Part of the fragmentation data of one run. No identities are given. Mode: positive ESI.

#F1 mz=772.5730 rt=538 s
<x>184.0741 185.0776 754.5367 755.5408 756.5485 757.5533</x>
<int>1.000 0.053 0.681 0.331 0.167 0.054</int>

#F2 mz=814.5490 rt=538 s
<x>184.0741 185.0774 259.2059 261.2211 313.2743 335.2542 589.4857 616.5661 634.5758 635.5790 652.5880 653.5881 654.5953 796.5128 796.5556 798.5598</x>
<int>1.000 0.055 0.053 0.036 0.077 0.035 0.070 0.030 0.176 0.062 0.300 0.123 0.038 0.031 0.054 0.039</int>

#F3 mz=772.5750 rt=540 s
<x>184.0741 185.0772 754.5363 755.5389 756.5479 757.5535</x>
<int>1.000 0.059 0.636 0.329 0.156 0.053</int>

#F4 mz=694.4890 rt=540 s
<x>184.0742 185.0767</x>
<int>1.000 0.066</int>

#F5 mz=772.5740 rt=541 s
<x>184.0741 185.0771 754.5378 755.5400 756.5457 757.5518</x>
<int>1.000 0.072 0.716 0.341 0.160 0.041</int>

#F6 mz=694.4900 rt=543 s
<x>184.0742 185.0768 262.2530 518.4937 680.5407</x>
<int>1.000 0.058 0.036 0.050 0.073</int>

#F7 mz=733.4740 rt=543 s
<x>184.0736 185.0751 186.0828 422.3335 507.3914 515.2415 547.2733 548.2858 573.4869 574.4730 574.4973 575.2672 575.4971 576.2675 576.4934 591.4924 593.4390 601.4974 611.4619 714.4991 715.4890 733.4743</x>
<int>1.000 0.045 0.052 0.041 0.049 0.049 0.076 0.045 0.380 0.152 0.156 0.202 0.050 0.121 0.047 0.152 0.124 0.042 0.065 0.058 0.061 0.980</int>

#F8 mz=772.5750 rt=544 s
<x>184.0739 185.0760 754.5376 755.5428 756.5457 757.5530</x>
<int>1.000 0.053 0.672 0.328 0.155 0.046</int>

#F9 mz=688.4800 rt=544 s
<x>184.0739 185.0780</x>
<int>1.000 0.072</int>

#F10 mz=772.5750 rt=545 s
<x>184.0743 185.0766 754.5386 755.5428 756.5500 757.5515</x>
<int>1.000 0.055 0.644 0.335 0.159 0.045</int>

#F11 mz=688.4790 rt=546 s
<x>184.0738 185.0791 431.0937</x>
<int>1.000 0.054 0.030</int>

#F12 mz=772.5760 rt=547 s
<x>184.0739 185.0777 754.5360 755.5397 756.5457 757.5534</x>
<int>1.000 0.062 0.647 0.303 0.153 0.070</int>

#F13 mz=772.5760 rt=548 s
<x>184.0741 185.0765 754.5381 755.5396 756.5478 757.5500</x>
<int>1.000 0.066 0.578 0.296 0.130 0.053</int>

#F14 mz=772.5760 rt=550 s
<x>184.0742 185.0762 754.5377 755.5407 756.5482 757.5519</x>
<int>1.000 0.053 0.559 0.309 0.153 0.058</int>

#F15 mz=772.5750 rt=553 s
<x>184.0742 185.0755 754.5368 755.5396 756.5515 757.5522</x>
<int>1.000 0.051 0.508 0.248 0.151 0.056</int>

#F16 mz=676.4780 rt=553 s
<x>184.0739 185.0767 262.2533</x>
<int>1.000 0.066 0.034</int>

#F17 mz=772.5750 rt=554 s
<x>184.0740 185.0759 754.5361 755.5413 756.5521 757.5515 758.5712</x>
<int>1.000 0.052 0.520 0.267 0.173 0.052 0.030</int>

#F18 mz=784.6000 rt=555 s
<x>184.0737 185.0772 611.4266 643.4569 645.4679 768.5144</x>
<int>1.000 0.043 0.075 0.093 0.042 0.045</int>

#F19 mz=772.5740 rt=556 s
<x>184.0735 185.0779 754.5367 755.5397 756.5474 757.5533 758.5713</x>
<int>1.000 0.060 0.531 0.267 0.165 0.055 0.051</int>

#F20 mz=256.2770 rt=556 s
<x>58.0657 67.0590 71.0860 85.1005 88.0769 102.0923 107.0879 116.1086 123.1115 131.0930 133.1006 136.9317 145.0972 159.1149 173.1342 175.1475 176.1571 177.1627 185.1311 201.1649 213.0556 241.1931</x>
<int>0.138 0.209 0.129 0.135 1.000 0.360 0.143 0.146 0.188 0.144 0.139 0.302 0.229 0.259 0.179 0.627 0.137 0.242 0.126 0.179 0.158 0.354</int>

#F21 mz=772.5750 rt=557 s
<x>184.0742 185.0775 611.4655 754.5371 755.5410 756.5506 757.5551 758.5717</x>
<int>1.000 0.049 0.057 0.426 0.213 0.156 0.054 0.049</int>

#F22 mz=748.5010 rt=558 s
<x>184.0734 277.1803 313.2750 351.2182 589.4459 590.4490 591.4547 607.4564 608.4615 609.4592 730.4646 731.4628 732.4724</x>
<int>0.043 0.156 0.094 0.079 1.000 0.412 0.075 0.499 0.223 0.049 0.291 0.103 0.043</int>

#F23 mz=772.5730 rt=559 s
<x>184.0739 185.0766 335.2598 611.4667 612.4703 754.5361 755.5406 756.5459 757.5560 758.5677</x>
<int>1.000 0.066 0.041 0.145 0.058 0.501 0.261 0.201 0.056 0.070</int>

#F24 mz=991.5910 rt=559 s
<x>547.2339 681.3463 740.3578 741.3638 809.4265 823.4449 824.4497 825.4514 853.4474 863.4662 864.4770 865.4337 865.4804 866.4675 867.4691 904.5104 905.4865 906.4874 945.5150 973.5480 974.5508 975.5524</x>
<int>0.071 0.068 0.467 0.181 0.064 0.169 0.695 0.389 0.114 0.083 0.668 0.091 0.396 0.142 0.065 0.093 0.379 0.163 0.193 1.000 0.571 0.194</int>

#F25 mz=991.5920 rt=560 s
<x>363.0904 681.3420 740.3563 741.3638 823.4448 824.4534 825.4526 826.4510 853.4518 863.4772 864.4825 865.4771 866.4697 904.5073 905.4904 906.4929 907.4941 945.5131 946.5198 973.5467 974.5525 975.5598</x>
<int>0.063 0.064 0.360 0.176 0.168 0.751 0.318 0.077 0.132 0.132 0.699 0.518 0.147 0.134 0.357 0.177 0.066 0.167 0.096 1.000 0.658 0.228</int>

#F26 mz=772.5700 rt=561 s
<x>184.0740 185.0773 259.2036 333.2438 335.2575 609.4501 610.4572 611.4675 612.4702 613.4771 702.4336 754.5366 755.5383 756.5480 757.5422 758.5703</x>
<int>1.000 0.074 0.053 0.047 0.120 0.048 0.033 0.302 0.136 0.055 0.035 0.405 0.221 0.204 0.067 0.069</int>

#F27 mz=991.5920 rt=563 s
<x>740.3596 741.3631 823.4402 824.4507 825.4556 863.4670 864.4813 865.4625 866.4645 867.4649 881.4827 903.5089 904.5110 905.4895 906.4912 907.4932 945.5156 946.5176 947.5232 973.5478 974.5508 975.5529</x>
<int>0.242 0.096 0.084 0.323 0.156 0.131 0.735 0.850 0.353 0.124 0.083 0.110 0.411 1.000 0.517 0.118 0.605 0.378 0.093 0.966 0.587 0.204</int>

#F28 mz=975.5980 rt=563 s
<x>957.5706 958.5818</x>
<int>1.000 0.634</int>

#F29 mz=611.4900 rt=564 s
<x>133.1016 135.1180 147.1176 159.1169 161.1321 241.1930 257.1909 259.2059 260.2058 261.2203 333.2419 334.2469 335.2583 336.2625 337.2695 501.3553 519.4197 520.4220 537.4277 593.4563 594.4608 595.4608</x>
<int>0.112 0.159 0.123 0.125 0.178 0.265 0.143 0.698 0.135 0.305 0.736 0.216 1.000 0.277 0.140 0.113 0.254 0.159 0.205 0.712 0.360 0.124</int>

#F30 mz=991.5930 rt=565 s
<x>681.3422 740.3591 824.4499 825.4622 863.4790 864.4805 865.4589 866.4604 867.4622 903.5076 904.5114 905.4923 906.4910 907.4941 921.5172 945.5165 946.5202 947.5222 973.5493 974.5515 975.5585 976.5538</x>
<int>0.048 0.076 0.092 0.049 0.061 0.149 0.534 0.249 0.101 0.128 0.310 0.727 0.340 0.100 0.060 1.000 0.500 0.185 0.594 0.365 0.152 0.045</int>

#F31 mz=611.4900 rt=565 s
<x>121.1020 147.1179 159.1165 161.1326 173.1333 175.1475 241.1946 257.1908 259.2058 260.2097 261.2217 333.2432 334.2483 335.2578 336.2614 337.2711 519.4196 520.4263 537.4308 593.4578 594.4602 595.4594</x>
<int>0.110 0.182 0.102 0.140 0.120 0.098 0.232 0.152 0.702 0.104 0.193 0.800 0.181 1.000 0.244 0.133 0.243 0.099 0.145 0.812 0.370 0.132</int>

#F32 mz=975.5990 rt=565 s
<x>957.5773 958.5774</x>
<int>1.000 0.725</int>

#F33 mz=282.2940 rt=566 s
<x>69.0700 81.0704 83.0861 95.0868 97.1019 100.0764 109.1025 111.0804 111.1172 114.0924 121.1019 125.0969 128.1075 135.1179 139.1130 149.1335 163.1494 177.1648 247.2426 248.2467 265.2530 266.2563</x>
<int>0.241 0.206 0.473 0.318 0.554 0.253 0.268 0.171 0.386 0.315 0.234 0.162 0.206 0.364 0.170 0.310 0.231 0.172 1.000 0.199 0.810 0.177</int>

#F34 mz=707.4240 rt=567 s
<x>706.5135 707.1415 707.3974 707.4796</x>
<int>0.011 0.008 1.000 0.043</int>

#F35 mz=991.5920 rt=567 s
<x>864.4771 865.4545 866.4568 867.4588 903.5189 904.5054 905.4865 906.4869 907.4925 945.5157 946.5199 947.5247 948.5195 973.5469 974.5501 975.5545</x>
<int>0.052 0.746 0.333 0.130 0.037 0.099 0.452 0.228 0.064 1.000 0.495 0.159 0.039 0.455 0.319 0.087</int>

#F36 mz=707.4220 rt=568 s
<x>184.0736</x>
<int>1.000</int>

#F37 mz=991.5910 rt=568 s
<x>313.2740 864.4380 864.4868 865.4534 866.4570 867.4609 904.5148 905.4859 906.4896 945.5132 946.5142 947.5211 973.5479 974.5484 975.5549</x>
<int>0.034 0.039 0.045 1.000 0.502 0.156 0.064 0.184 0.072 0.368 0.181 0.042 0.245 0.176 0.043</int>

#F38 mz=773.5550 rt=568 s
<x>184.0739 185.0780 259.2061 333.2422 335.2589 593.4479 611.4665 612.4703 613.4730 754.5373 755.5391 756.5511 757.5521 758.5673 759.5703 773.5500</x>
<int>1.000 0.076 0.066 0.067 0.110 0.033 0.391 0.162 0.039 0.170 0.142 0.171 0.066 0.473 0.139 0.472</int>

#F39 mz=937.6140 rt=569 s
<x>936.5564 937.5846 937.7091</x>
<int>0.016 1.000 0.007</int>

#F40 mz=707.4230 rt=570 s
<x>184.0755</x>
<int>1.000</int>

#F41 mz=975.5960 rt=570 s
<x>877.4605 961.4460 973.5529</x>
<int>0.647 0.432 1.000</int>

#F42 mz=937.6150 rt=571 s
<x>936.5541 937.5845 937.6797</x>
<int>0.011 1.000 0.018</int>

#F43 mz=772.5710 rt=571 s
<x>184.0740 185.0771 611.4677 754.5358 755.5381 756.5473 757.5491 758.5671</x>
<int>1.000 0.053 0.038 0.214 0.118 0.142 0.057 0.326</int>

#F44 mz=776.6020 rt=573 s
<x>184.0734 185.0764 757.5508 758.5692 759.5692 760.5764</x>
<int>1.000 0.068 0.038 0.841 0.404 0.109</int>

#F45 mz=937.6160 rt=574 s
<x>936.5574 937.4932 937.5849 937.6777</x>
<int>0.006 0.011 1.000 0.021</int>

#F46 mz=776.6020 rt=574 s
<x>184.0740 185.0779 757.5538 758.5689 759.5718 760.5764</x>
<int>1.000 0.078 0.036 0.863 0.414 0.113</int>

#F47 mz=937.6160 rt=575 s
<x>937.4916 937.5848 937.6772</x>
<int>0.008 1.000 0.023</int>

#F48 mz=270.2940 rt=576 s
<x>57.0699 71.0859 158.1545 159.1579</x>
<int>0.031 0.117 1.000 0.100</int>

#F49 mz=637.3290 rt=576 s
<x>525.1797 526.1828 581.2429 582.2460 583.2485</x>
<int>0.123 0.034 1.000 0.331 0.069</int>

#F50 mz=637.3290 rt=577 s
<x>525.1808 526.1818 581.2426 582.2460 583.2489</x>
<int>0.144 0.045 1.000 0.336 0.068</int>

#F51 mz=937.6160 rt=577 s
<x>936.5466 937.4910 937.5846 937.6760</x>
<int>0.006 0.010 1.000 0.030</int>

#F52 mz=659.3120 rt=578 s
<x>83.0851 133.0883 184.0727 241.1400 283.2590 313.2717 335.2491 367.1393 380.2614 388.1379 479.3715 498.4004 517.2260 521.4296 551.3237 577.2367 607.3863 619.4250 642.4449</x>
<int>0.149 0.198 1.000 0.532 0.303 0.202 0.129 0.183 0.151 0.157 0.594 0.219 0.214 0.186 0.200 0.197 0.177 0.237 0.158</int>

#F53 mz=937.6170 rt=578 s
<x>936.5605 937.4904 937.5859 937.6780</x>
<int>0.006 0.012 1.000 0.029</int>

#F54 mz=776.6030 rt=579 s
<x>184.0741 185.0769 757.5541 758.5684 759.5703 760.5756</x>
<int>1.000 0.079 0.045 0.846 0.428 0.107</int>

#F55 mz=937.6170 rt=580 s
<x>936.5668 937.5009 937.5861 937.6782</x>
<int>0.005 0.009 1.000 0.028</int>

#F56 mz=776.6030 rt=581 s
<x>184.0741 185.0757 757.5528 758.5680 759.5719 760.5764</x>
<int>1.000 0.056 0.044 0.826 0.400 0.097</int>

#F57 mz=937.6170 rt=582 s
<x>937.4916 937.5861 937.6811</x>
<int>0.009 1.000 0.025</int>

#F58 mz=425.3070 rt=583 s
<x>167.1044 301.1422 315.1224 365.1918 385.1782 386.1825 387.1805</x>
<int>0.060 0.181 0.245 0.127 1.000 0.286 0.060</int>

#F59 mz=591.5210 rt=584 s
<x>95.0861 109.1016 123.1171 149.1324 239.2370 243.2103 261.2220 262.2253 313.2742 314.2782 317.2472 335.2587 336.2613 573.4873 574.4905 575.4921</x>
<int>0.037 0.038 0.034 0.039 0.045 0.107 0.531 0.098 1.000 0.237 0.097 0.768 0.187 0.485 0.187 0.031</int>

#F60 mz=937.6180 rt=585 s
<x>937.4886 937.5850 937.6783</x>
<int>0.009 1.000 0.026</int>

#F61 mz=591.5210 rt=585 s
<x>95.0850 123.1176 149.1337 173.1304 239.2360 243.2112 261.2212 262.2252 313.2740 314.2766 317.2477 335.2585 336.2612 573.4876 574.4901</x>
<int>0.036 0.038 0.036 0.032 0.044 0.120 0.590 0.116 1.000 0.216 0.113 0.751 0.190 0.441 0.170</int>

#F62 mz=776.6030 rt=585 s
<x>184.0741 185.0761 757.5534 758.5688 759.5728 760.5769</x>
<int>1.000 0.066 0.076 0.892 0.425 0.119</int>

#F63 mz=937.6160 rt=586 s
<x>936.5536 937.4965 937.5851 937.6789</x>
<int>0.006 0.009 1.000 0.029</int>

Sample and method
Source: Camellia sinensis
Study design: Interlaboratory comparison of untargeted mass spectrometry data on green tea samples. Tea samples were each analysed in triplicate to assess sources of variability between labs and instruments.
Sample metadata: material: green tea
Data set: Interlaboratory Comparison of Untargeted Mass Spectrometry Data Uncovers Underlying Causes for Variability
